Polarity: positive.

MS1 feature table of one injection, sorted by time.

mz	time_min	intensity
506.482	15.86	1.9e1
625.529	15.86	1.1e1
577.561	15.87	4.5e1
112.520	15.87	3.2e1
689.686	15.87	1.6e1
117.964	15.87	1.4e1
648.641	15.88	4.5e1
663.668	15.88	3.0e1
101.510	15.88	2.1e1
927.243	15.88	1.7e1
508.281	15.88	9.9e0
630.608	15.89	4.3e1
597.619	15.89	2.3e1
480.462	15.89	2.2e1
603.582	15.90	3.3e1
245.887	15.90	2.8e1
547.502	15.90	2.8e1
645.602	15.90	2.6e1
572.528	15.90	2.5e1
509.473	15.90	2.3e1
657.611	15.90	1.8e1
710.676	15.90	1.7e1
611.612	15.91	2.8e1
496.496	15.91	2.7e1
541.553	15.91	2.2e1
696.637	15.91	1.7e1
701.666	15.91	1.6e1
728.722	15.91	1.3e1
605.591	15.91	3.3e1
575.537	15.91	2.8e1
561.529	15.91	2.2e1
504.457	15.91	1.1e1
574.536	15.92	4.4e1
621.613	15.92	3.7e1
631.598	15.92	3.1e1
537.530	15.92	3.1e1
629.589	15.92	2.6e1
170.098	15.92	1.3e1
650.654	15.93	4.9e1
662.669	15.93	3.9e1
553.545	15.93	3.6e1
644.617	15.93	3.3e1
587.525	15.93	2.5e1
659.621	15.93	2.3e1
112.087	15.93	1.9e1
519.459	15.93	1.0e1
595.591	15.94	3.9e1
688.667	15.94	3.4e1
223.992	15.94	3.3e1
628.590	15.94	3.3e1
600.560	15.95	3.6e1
583.598	15.95	2.7e1
103.957	15.95	1.9e1
243.892	15.96	4.9e1
674.648	15.96	3.4e1
138.981	15.96	1.3e1
391.275	15.96	1.1e1
535.506	15.97	2.2e1
285.309	15.97	2.2e1
705.699	15.97	2.0e1
540.545	15.97	4.7e1
563.539	15.97	3.1e1
542.569	15.97	2.8e1
136.025	15.97	2.7e1
496.476	15.97	2.5e1
506.469	15.97	1.9e1
641.602	15.97	1.9e1
546.508	15.98	3.9e1
614.544	15.98	3.5e1
544.486	15.98	2.1e1
547.502	15.98	1.9e1
536.525	15.99	4.6e1
605.576	15.99	3.7e1
567.569	15.99	3.7e1
589.554	15.99	3.3e1
406.344	15.99	3.1e1
601.551	15.99	3.0e1
694.712	15.99	2.2e1
527.543	15.99	1.8e1
733.743	15.99	1.3e1
497.499	15.99	1.2e1
217.106	15.99	1.2e1
610.627	16.00	4.9e1
146.986	16.00	3.1e1
339.350	16.00	2.0e1
681.734	16.00	1.2e1
656.617	16.01	2.3e1
703.693	16.01	1.8e1
720.730	16.01	1.6e1
716.581	16.01	7.1e0
565.554	16.02	4.2e1
522.514	16.02	3.1e1
555.565	16.02	2.8e1
549.535	16.02	2.3e1
521.483	16.02	2.3e1
504.470	16.02	1.5e1
516.449	16.02	1.1e1
659.627	16.02	2.4e1
523.507	16.02	2.1e1
284.915	16.02	2.0e1
718.733	16.02	1.8e1
721.640	16.02	1.2e1
557.612	16.02	9.1e0
616.592	16.03	4.9e1
243.888	16.03	4.8e1
662.664	16.03	4.2e1
579.572	16.03	3.8e1
586.533	16.03	3.0e1
623.640	16.03	3.0e1
112.090	16.03	2.3e1
718.711	16.03	2.1e1
186.982	16.03	2.1e1
526.535	16.04	3.6e1
561.520	16.04	3.0e1
645.616	16.04	2.9e1
573.506	16.04	2.5e1
484.484	16.04	1.7e1
698.670	16.04	1.7e1
541.552	16.04	1.6e1
744.692	16.04	1.3e1
101.007	16.04	1.3e1
393.315	16.04	9.1e0
624.635	16.05	4.9e1
638.668	16.05	4.0e1
619.593	16.05	3.8e1
692.686	16.05	3.4e1
141.000	16.05	3.3e1
561.512	16.05	2.4e1
145.957	16.05	2.2e1
927.236	16.05	1.5e1
472.495	16.05	1.1e1
588.557	16.06	4.3e1
658.628	16.06	3.6e1
651.653	16.06	2.8e1
627.549	16.06	2.1e1
100.015	16.06	1.9e1
719.713	16.06	1.7e1
746.757	16.06	1.5e1
512.521	16.07	3.6e1
647.628	16.07	3.0e1
284.294	16.07	2.0e1
673.651	16.07	2.0e1
715.201	16.07	1.8e1
468.467	16.07	1.3e1
515.418	16.07	9.0e0
676.677	16.08	4.3e1
141.982	16.08	3.3e1
639.653	16.08	3.0e1
691.690	16.08	2.2e1
698.661	16.08	2.0e1
142.997	16.08	1.6e1
102.092	16.08	1.4e1
612.680	16.08	1.3e1
754.732	16.08	9.1e0
229.142	16.08	1.4e1
721.621	16.08	1.3e1
685.614	16.08	1.3e1
110.019	16.08	9.8e0
540.546	16.09	4.3e1
605.588	16.09	4.2e1
560.518	16.09	3.3e1
102.129	16.09	3.0e1
670.625	16.09	2.9e1
642.614	16.09	2.4e1
223.995	16.09	2.2e1
182.195	16.09	2.1e1
714.676	16.09	2.0e1
113.015	16.09	1.8e1
171.155	16.09	1.2e1
286.918	16.09	9.1e0
664.679	16.10	3.8e1
603.564	16.10	3.1e1
563.531	16.10	2.9e1
136.023	16.10	2.8e1
601.560	16.10	2.6e1
570.596	16.10	2.2e1
518.468	16.10	1.8e1
413.268	16.10	1.7e1
478.435	16.10	1.1e1
638.649	16.11	4.8e1
609.608	16.11	3.8e1
511.495	16.11	2.1e1
507.468	16.11	1.8e1
100.010	16.11	1.8e1
480.444	16.11	1.7e1
481.454	16.11	1.1e1
687.638	16.12	2.4e1
730.728	16.12	1.6e1
927.255	16.12	1.5e1
621.614	16.13	3.7e1
635.636	16.13	3.2e1
712.670	16.13	1.7e1
543.474	16.13	9.1e0
723.745	16.13	8.1e0
616.582	16.13	4.6e1
630.599	16.13	4.4e1
672.640	16.13	3.3e1
625.642	16.13	2.6e1
716.687	16.13	2.3e1
452.418	16.13	7.1e0
